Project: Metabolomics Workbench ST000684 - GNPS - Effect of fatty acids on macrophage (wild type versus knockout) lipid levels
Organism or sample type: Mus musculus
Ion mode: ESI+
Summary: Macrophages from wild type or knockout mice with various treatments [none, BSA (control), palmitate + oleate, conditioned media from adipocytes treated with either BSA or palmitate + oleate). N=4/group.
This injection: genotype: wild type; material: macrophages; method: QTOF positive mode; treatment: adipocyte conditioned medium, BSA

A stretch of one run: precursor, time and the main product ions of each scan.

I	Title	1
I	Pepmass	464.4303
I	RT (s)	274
MZ & abundance \\
74.0976 & 30 \\
171.1328 & 3 \\
179.0000 & 4 \\
180.0018 & 4 \\
180.9982 & 6 \\
341.3380 & 5 \\
419.3129 & 5 \\
423.3242 & 62 \\
427.2525 & 3 \\
429.2520 & 91 \\
447.2667 & 3 \\
447.4036 & 100 \\
464.4349 & 48 \\

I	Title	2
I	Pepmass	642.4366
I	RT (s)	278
MZ & abundance \\
88.1063 & 5 \\
95.0854 & 4 \\
239.2342 & 26 \\
295.2253 & 5 \\
355.2047 & 22 \\
367.2830 & 5 \\
369.2274 & 8 \\
385.2979 & 54 \\
453.3582 & 8 \\
453.3780 & 4 \\
467.3702 & 38 \\
481.3800 & 10 \\
487.3405 & 32 \\
495.4223 & 4 \\
505.3520 & 100 \\
593.4921 & 7 \\
607.4334 & 7 \\
607.5152 & 9 \\
624.4518 & 5 \\
625.3832 & 6 \\
625.4055 & 31 \\
625.4288 & 40 \\
642.4346 & 65 \\

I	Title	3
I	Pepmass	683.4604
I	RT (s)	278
MZ & abundance \\
59.0614 & 10 \\
320.2326 & 5 \\
365.2632 & 5 \\
460.4580 & 4 \\
500.4456 & 25 \\
568.5811 & 2 \\
623.3184 & 4 \\
623.3976 & 7 \\
624.4349 & 34 \\
624.4698 & 13 \\
666.4958 & 4 \\
681.3349 & 11 \\
683.4520 & 100 \\

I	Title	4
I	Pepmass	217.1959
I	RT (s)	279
MZ & abundance \\
55.0553 & 6 \\
95.0879 & 20 \\
97.9922 & 6 \\
98.9737 & 100 \\
100.0034 & 12 \\
129.0686 & 21 \\
146.0995 & 15 \\
147.1112 & 15 \\
157.0202 & 5 \\
157.1025 & 10 \\
158.0126 & 70 \\
175.1427 & 17 \\
175.9781 & 17 \\
198.9250 & 18 \\
200.0972 & 18 \\
217.1984 & 73 \\

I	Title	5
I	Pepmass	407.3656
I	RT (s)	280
MZ & abundance \\
109.1047 & 1 \\
123.1214 & 2 \\
129.1008 & 3 \\
133.0999 & 4 \\
135.1183 & 2 \\
137.1309 & 3 \\
145.1055 & 2 \\
147.1153 & 2 \\
149.0231 & 5 \\
149.1342 & 3 \\
159.1143 & 5 \\
161.1305 & 1 \\
167.0288 & 2 \\
171.1151 & 2 \\
173.1316 & 2 \\
175.1462 & 2 \\
177.1626 & 3 \\
187.1488 & 2 \\
189.1660 & 1 \\
201.1624 & 3 \\
203.1783 & 1 \\
213.1638 & 3 \\
215.1788 & 3 \\
227.1840 & 3 \\
231.2068 & 2 \\
241.1990 & 1 \\
255.2135 & 2 \\
257.2329 & 1 \\
269.2241 & 1 \\
283.2363 & 1 \\
283.2508 & 2 \\
297.2564 & 1 \\
323.2754 & 2 \\
325.1916 & 1 \\
391.2825 & 3 \\
407.3641 & 100 \\

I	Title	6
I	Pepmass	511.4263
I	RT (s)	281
MZ & abundance \\
59.0623 & 5 \\
59.0703 & 2 \\
69.0461 & 22 \\
88.1135 & 3 \\
97.0656 & 2 \\
293.1968 & 6 \\
311.2066 & 5 \\
325.2247 & 4 \\
475.4123 & 2 \\
476.2186 & 11 \\
476.2507 & 5 \\
493.3396 & 4 \\
493.4651 & 4 \\
494.2162 & 2 \\
494.2398 & 4 \\
494.2643 & 6 \\
494.2868 & 1 \\
494.3810 & 1 \\
494.4924 & 2 \\
511.4242 & 100 \\

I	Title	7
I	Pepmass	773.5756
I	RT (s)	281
MZ & abundance \\
184.0725 & 3 \\
256.2607 & 1 \\
590.5110 & 22 \\
714.4984 & 18 \\
755.5750 & 1 \\
773.5761 & 100 \\

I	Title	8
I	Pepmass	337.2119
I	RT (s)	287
MZ & abundance \\
59.0628 & 100 \\
337.2113 & 57 \\

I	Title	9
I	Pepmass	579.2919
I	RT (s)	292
MZ & abundance \\
301.1405 & 100 \\
579.2930 & 19 \\

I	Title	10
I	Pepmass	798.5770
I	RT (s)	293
MZ & abundance \\
149.0226 & 18 \\
167.0332 & 7 \\
184.0721 & 27 \\
261.1465 & 5 \\
279.1596 & 8 \\
391.2848 & 100 \\
407.2467 & 4 \\
408.3134 & 4 \\
494.3136 & 3 \\
520.4891 & 4 \\
657.5103 & 4 \\
739.4690 & 5 \\
780.5526 & 43 \\

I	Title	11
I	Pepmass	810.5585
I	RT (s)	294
MZ & abundance \\
184.0733 & 7 \\
311.2589 & 1 \\
341.3043 & 2 \\
385.2687 & 1 \\
387.3060 & 1 \\
392.2884 & 1 \\
401.2736 & 1 \\
403.2849 & 1 \\
532.4949 & 1 \\
537.5116 & 1 \\
621.4596 & 2 \\
621.4862 & 9 \\
621.5409 & 1 \\
625.5063 & 3 \\
625.5389 & 1 \\
627.5023 & 1 \\
627.5558 & 1 \\
651.5190 & 1 \\
651.5390 & 3 \\
669.5410 & 11 \\
712.5063 & 1 \\
751.4990 & 1 \\
752.5196 & 8 \\
774.5438 & 1 \\
775.5429 & 1 \\
792.5389 & 3 \\
792.5819 & 17 \\
793.4944 & 3 \\
793.5284 & 1 \\
810.5645 & 100 \\

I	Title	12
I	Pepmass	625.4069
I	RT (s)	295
MZ & abundance \\
59.0629 & 3 \\
103.0856 & 1 \\
105.0685 & 15 \\
235.0997 & 2 \\
531.4924 & 11 \\
607.4026 & 4 \\
608.4405 & 3 \\
608.4693 & 3 \\
623.4229 & 1 \\
625.4073 & 100 \\

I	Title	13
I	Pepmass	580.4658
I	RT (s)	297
MZ & abundance \\
59.0625 & 5 \\
301.1407 & 31 \\
301.1923 & 1 \\
302.1461 & 30 \\
562.4468 & 1 \\
563.5096 & 1 \\
580.4616 & 100 \\

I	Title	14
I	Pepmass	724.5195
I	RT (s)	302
MZ & abundance \\
184.0735 & 12 \\
185.1548 & 1 \\
186.0713 & 1 \\
335.2159 & 1 \\
343.2298 & 1 \\
361.2831 & 1 \\
364.2563 & 2 \\
535.4683 & 13 \\
535.4886 & 4 \\
541.4347 & 3 \\
583.4917 & 3 \\
665.4108 & 1 \\
665.4420 & 1 \\
689.5861 & 1 \\
706.4589 & 1 \\
707.4633 & 1 \\
707.4873 & 1 \\
707.4999 & 1 \\
707.5657 & 1 \\
724.5222 & 100 \\

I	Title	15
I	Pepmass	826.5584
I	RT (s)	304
MZ & abundance \\
184.0723 & 10 \\
325.2729 & 29 \\
339.2913 & 6 \\
387.2899 & 25 \\
391.2845 & 3 \\
549.4883 & 100 \\
791.5317 & 5 \\
808.5456 & 3 \\
808.5801 & 8 \\
809.5211 & 24 \\

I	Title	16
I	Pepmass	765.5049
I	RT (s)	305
MZ & abundance \\
311.2583 & 97 \\
312.2619 & 83 \\
339.2896 & 97 \\
340.2935 & 100 \\
576.5057 & 11 \\
678.5088 & 3 \\
712.4960 & 6 \\
730.5120 & 22 \\
748.5220 & 57 \\

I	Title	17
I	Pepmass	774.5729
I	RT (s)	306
MZ & abundance \\
184.0723 & 19 \\
716.5229 & 100 \\
774.5620 & 65 \\

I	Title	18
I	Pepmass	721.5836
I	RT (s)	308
MZ & abundance \\
184.0733 & 19 \\
185.0741 & 1 \\
311.2589 & 2 \\
311.2775 & 1 \\
313.1421 & 2 \\
314.1525 & 2 \\
358.2553 & 1 \\
391.2937 & 1 \\
392.2853 & 1 \\
443.3175 & 1 \\
467.3602 & 10 \\
535.4741 & 2 \\
536.4780 & 15 \\
562.5054 & 1 \\
562.5399 & 1 \\
580.5359 & 1 \\
606.5255 & 1 \\
606.5457 & 1 \\
606.5740 & 1 \\
662.4440 & 1 \\
685.4937 & 3 \\
703.5621 & 3 \\
703.5983 & 1 \\
721.5772 & 100 \\

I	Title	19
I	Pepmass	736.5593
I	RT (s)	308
MZ & abundance \\
184.0733 & 18 \\
551.4951 & 5 \\
678.5071 & 100 \\
736.5606 & 28 \\

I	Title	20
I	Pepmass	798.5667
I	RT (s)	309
MZ & abundance \\
149.0233 & 5 \\
167.0338 & 2 \\
184.0725 & 13 \\
279.1594 & 2 \\
340.2886 & 1 \\
391.2822 & 30 \\
408.3134 & 1 \\
519.4885 & 6 \\
520.4905 & 14 \\
615.5074 & 1 \\
739.4948 & 1 \\
740.5200 & 1 \\
780.5562 & 12 \\
798.5634 & 100 \\

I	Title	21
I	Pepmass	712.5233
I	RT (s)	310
MZ & abundance \\
184.0715 & 18 \\
523.4698 & 58 \\
571.4616 & 2 \\
695.4884 & 4 \\
712.5253 & 100 \\

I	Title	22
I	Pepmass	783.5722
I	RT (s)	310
MZ & abundance \\
184.0714 & 25 \\
185.0699 & 4 \\
312.2603 & 4 \\
313.2707 & 3 \\
314.2754 & 4 \\
393.2864 & 4 \\
597.4740 & 5 \\
598.4932 & 100 \\
624.5027 & 6 \\
641.5146 & 4 \\
642.5049 & 17 \\
642.5325 & 7 \\
664.4555 & 4 \\
683.4443 & 4 \\
701.4720 & 4 \\
701.4982 & 4 \\
723.5159 & 6 \\
723.5354 & 4 \\
723.5660 & 10 \\
724.4795 & 7 \\
765.5572 & 71 \\

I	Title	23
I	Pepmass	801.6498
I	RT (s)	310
MZ & abundance \\
184.0723 & 22 \\
392.2885 & 2 \\
393.2901 & 1 \\
519.4736 & 1 \\
520.4874 & 1 \\
617.4514 & 4 \\
618.4543 & 19 \\
642.5016 & 2 \\
660.5229 & 1 \\
701.5509 & 2 \\
739.5065 & 1 \\
742.4464 & 21 \\
743.5198 & 1 \\
783.5527 & 1 \\
783.6249 & 3 \\
783.6497 & 1 \\
801.6423 & 100 \\

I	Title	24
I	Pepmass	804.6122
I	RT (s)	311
MZ & abundance \\
184.0720 & 12 \\
185.0772 & 1 \\
311.2590 & 1 \\
312.2439 & 1 \\
326.2665 & 1 \\
339.2901 & 5 \\
340.2909 & 4 \\
365.2915 & 1 \\
377.3201 & 1 \\
385.2723 & 2 \\
386.2735 & 3 \\
413.2669 & 9 \\
414.2672 & 7 \\
476.2737 & 1 \\
605.5356 & 1 \\
619.4802 & 1 \\
619.5305 & 2 \\
621.4932 & 1 \\
704.5139 & 1 \\
745.4693 & 1 \\
746.5297 & 1 \\
786.5168 & 1 \\
786.5668 & 2 \\
786.5947 & 1 \\
787.5018 & 1 \\
787.5500 & 1 \\
802.0593 & 1 \\
804.6081 & 100 \\

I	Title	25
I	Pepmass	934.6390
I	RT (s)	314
MZ & abundance \\
415.1730 & 5 \\
471.2339 & 5 \\
471.2632 & 1 \\
527.2968 & 10 \\
563.2307 & 3 \\
581.2353 & 6 \\
583.3606 & 2 \\
619.2883 & 3 \\
623.4858 & 1 \\
637.2966 & 8 \\
639.4260 & 3 \\
675.3463 & 5 \\
693.3634 & 13 \\
704.5166 & 1 \\
731.4235 & 8 \\
749.4236 & 19 \\
787.4827 & 3 \\
805.4875 & 7 \\
843.5551 & 1 \\
861.5422 & 1 \\
861.5748 & 1 \\
874.4680 & 1 \\
899.5741 & 1 \\
917.6170 & 1 \\
934.6360 & 100 \\

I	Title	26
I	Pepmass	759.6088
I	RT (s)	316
MZ & abundance \\
184.0727 & 30 \\
573.4872 & 4 \\
574.4910 & 27 \\
575.5074 & 10 \\
618.5173 & 10 \\
701.5572 & 100 \\

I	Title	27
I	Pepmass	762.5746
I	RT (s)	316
MZ & abundance \\
184.0735 & 16 \\
704.5217 & 100 \\
762.5750 & 19 \\

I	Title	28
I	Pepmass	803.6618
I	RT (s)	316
MZ & abundance \\
184.0737 & 22 \\
185.0775 & 2 \\
282.0396 & 1 \\
311.2578 & 3 \\
312.2623 & 2 \\
325.2741 & 1 \\
326.2773 & 1 \\
339.2899 & 8 \\
349.2783 & 1 \\
350.2795 & 1 \\
377.3077 & 3 \\
378.3070 & 2 \\
385.2744 & 4 \\
413.2667 & 29 \\
451.2974 & 2 \\
476.3032 & 1 \\
522.4578 & 3 \\
549.2723 & 2 \\
575.2701 & 1 \\
614.5148 & 1 \\
684.4042 & 2 \\
704.4979 & 1 \\
704.5211 & 2 \\
705.5120 & 1 \\
743.4741 & 8 \\
768.5524 & 1 \\
785.5168 & 3 \\
786.5256 & 3 \\
786.5626 & 1 \\
803.6498 & 100 \\

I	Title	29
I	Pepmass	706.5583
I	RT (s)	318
MZ & abundance \\
124.9996 & 4 \\
184.0728 & 100 \\
185.0758 & 44 \\
186.0774 & 21 \\
704.2758 & 5 \\

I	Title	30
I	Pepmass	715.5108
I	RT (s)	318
MZ & abundance \\
184.0723 & 25 \\
476.3052 & 4 \\
521.4628 & 5 \\
543.4409 & 14 \\
667.4257 & 15 \\
668.4337 & 4 \\
704.5198 & 100 \\
705.5256 & 19 \\
715.5139 & 19 \\

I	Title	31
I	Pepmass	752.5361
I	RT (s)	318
MZ & abundance \\
184.0729 & 100 \\
185.0781 & 6 \\
299.2580 & 23 \\
311.2566 & 56 \\
313.2731 & 94 \\
325.2736 & 88 \\
327.2901 & 60 \\
339.2916 & 23 \\
341.3080 & 8 \\
521.4536 & 5 \\
543.4372 & 4 \\
563.4986 & 18 \\
569.4631 & 6 \\
611.4944 & 5 \\
611.5157 & 4 \\
617.4507 & 7 \\
623.5106 & 12 \\
667.4263 & 5 \\
693.5267 & 9 \\
699.5010 & 6 \\
704.5089 & 19 \\
704.5433 & 17 \\
705.5040 & 6 \\
705.5319 & 6 \\
717.5090 & 19 \\
726.4665 & 4 \\
726.5062 & 30 \\
727.5160 & 4 \\
734.5303 & 7 \\
735.4697 & 5 \\
735.5154 & 85 \\

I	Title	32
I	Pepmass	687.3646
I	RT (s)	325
MZ & abundance \\
149.0244 & 5 \\
184.0730 & 12 \\
279.1585 & 3 \\
280.1633 & 7 \\
391.2755 & 4 \\
391.3047 & 5 \\
392.2700 & 5 \\
392.2957 & 7 \\
545.4514 & 12 \\
546.4584 & 100 \\

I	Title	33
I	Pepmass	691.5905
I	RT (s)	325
MZ & abundance \\
184.0736 & 100 \\
185.0762 & 35 \\
186.0780 & 16 \\
673.5520 & 5 \\

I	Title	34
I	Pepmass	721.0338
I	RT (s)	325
MZ & abundance \\
184.0728 & 100 \\
528.4733 & 7 \\
536.4667 & 3 \\
549.4915 & 5 \\
569.4510 & 4 \\
652.4681 & 7 \\
689.5585 & 22 \\
690.5586 & 5 \\
693.4420 & 5 \\
711.5370 & 37 \\
712.5358 & 6 \\
721.0420 & 4 \\

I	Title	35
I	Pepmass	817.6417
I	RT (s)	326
MZ & abundance \\
184.0726 & 13 \\
339.2910 & 10 \\
340.2932 & 9 \\
363.2894 & 9 \\
364.2936 & 10 \\
730.5356 & 100 \\
800.5583 & 6 \\
817.6486 & 8 \\

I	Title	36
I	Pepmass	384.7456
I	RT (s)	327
MZ & abundance \\
86.0984 & 3 \\
125.0021 & 3 \\
293.1804 & 100 \\
294.1859 & 7 \\
326.2966 & 4 \\
355.2545 & 3 \\
367.3528 & 6 \\
367.3731 & 3 \\
384.7453 & 18 \\

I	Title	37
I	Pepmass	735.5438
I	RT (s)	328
MZ & abundance \\
549.4880 & 12 \\
550.4917 & 100 \\

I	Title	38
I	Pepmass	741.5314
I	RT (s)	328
MZ & abundance \\
184.0733 & 22 \\
313.2742 & 4 \\
314.2766 & 4 \\
547.4744 & 3 \\
569.4507 & 13 \\
682.4725 & 3 \\
693.4443 & 16 \\
723.5134 & 4 \\
730.5380 & 100 \\
731.5414 & 24 \\
741.5297 & 37 \\

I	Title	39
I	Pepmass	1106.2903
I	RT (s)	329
MZ & abundance \\
184.0747 & 14 \\
569.4619 & 7 \\
692.5218 & 5 \\
692.5468 & 3 \\
693.4477 & 9 \\
693.5359 & 5 \\
730.5367 & 96 \\
731.5375 & 21 \\
752.5184 & 100 \\
753.5323 & 29 \\
1106.2970 & 27 \\

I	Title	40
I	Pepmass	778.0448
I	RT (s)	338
MZ & abundance \\
146.9810 & 4 \\
184.0726 & 24 \\
185.0770 & 4 \\
339.2898 & 6 \\
340.2935 & 8 \\
341.2934 & 6 \\
573.4905 & 9 \\
595.4671 & 47 \\
719.4582 & 60 \\
719.5399 & 48 \\
720.5431 & 100 \\
757.5558 & 4 \\
